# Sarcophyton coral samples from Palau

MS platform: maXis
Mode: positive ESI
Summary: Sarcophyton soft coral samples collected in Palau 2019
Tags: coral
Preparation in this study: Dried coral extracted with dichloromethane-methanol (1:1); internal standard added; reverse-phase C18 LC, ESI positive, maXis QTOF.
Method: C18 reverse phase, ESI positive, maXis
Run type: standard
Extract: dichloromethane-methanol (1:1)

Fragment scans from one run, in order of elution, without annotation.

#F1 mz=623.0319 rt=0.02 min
**Abundant (over 25%)** 477.985 540.004 623.032
**Less abundant (5 to 25%)** 331.945 351.951 393.964 413.970 415.967 455.984 475.990 541.008 558.016
**Low abundance (up to 5%)** 289.931 373.956 457.977 478.984

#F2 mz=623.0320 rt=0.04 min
**Abundant (over 25%)** 477.986 540.005 623.032
**Less abundant (5 to 25%)** 331.944 351.951 393.964 413.970 415.967 455.981 475.991 541.007 558.015
**Low abundance (up to 5%)** 289.931

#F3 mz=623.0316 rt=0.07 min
**Abundant (over 25%)** 477.986 540.004 558.015 623.032
**Less abundant (5 to 25%)** 289.932 331.943 351.951 393.964 413.970 415.967 455.983 457.979 475.989 541.008
**Low abundance (up to 5%)** 478.985

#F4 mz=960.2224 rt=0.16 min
**Abundant (over 25%)** 339.184 341.200 644.012
**Less abundant (5 to 25%)** 340.189 357.197 645.015
**Low abundance (up to 5%)** 226.934 325.202 337.161 342.200 343.208 358.201 359.197 729.729

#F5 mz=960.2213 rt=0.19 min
**Abundant (over 25%)** 339.185 644.010
**Less abundant (5 to 25%)** 340.186 341.197 342.204 357.197 645.016
**Low abundance (up to 5%)** 325.201 337.168 343.214 358.197 646.020

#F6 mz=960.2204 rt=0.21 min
**Abundant (over 25%)** 339.183 644.010
**Less abundant (5 to 25%)** 340.189 341.201 342.200 357.195 645.018
**Low abundance (up to 5%)** 337.166 343.184 343.212 358.196

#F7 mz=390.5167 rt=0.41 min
**Abundant (over 25%)** 80.915 267.113 287.978 306.930 310.896 331.148 341.179 343.184 372.183 373.189 374.197 388.187

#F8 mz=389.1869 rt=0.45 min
**Abundant (over 25%)** 389.185
**Less abundant (5 to 25%)** 206.869 357.175 372.181 387.170
**Low abundance (up to 5%)** 132.941 148.998 155.061 301.134 341.171 355.179 373.158

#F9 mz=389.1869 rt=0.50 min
**Abundant (over 25%)** 387.170 389.184
**Less abundant (5 to 25%)** 134.937 149.004 197.114 232.909 327.212 341.168 343.141 371.179 373.183
**Low abundance (up to 5%)** 288.918 331.137 345.151

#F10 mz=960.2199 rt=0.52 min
**Abundant (over 25%)** 339.183 341.200 644.009
**Less abundant (5 to 25%)** 340.185 343.213 357.199 645.014
**Low abundance (up to 5%)** 337.170 343.173 388.166 690.886

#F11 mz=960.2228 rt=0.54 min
**Abundant (over 25%)** 339.183 644.011
**Less abundant (5 to 25%)** 340.186 341.199 342.202 357.192 645.011
**Low abundance (up to 5%)** 90.943 326.205 337.177 343.219 712.690 798.669

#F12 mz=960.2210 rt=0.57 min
**Abundant (over 25%)** 339.184 644.010
**Less abundant (5 to 25%)** 340.185 341.200 357.192 645.008
**Low abundance (up to 5%)** 226.931 337.171 342.201 343.206 358.202 645.058 646.003
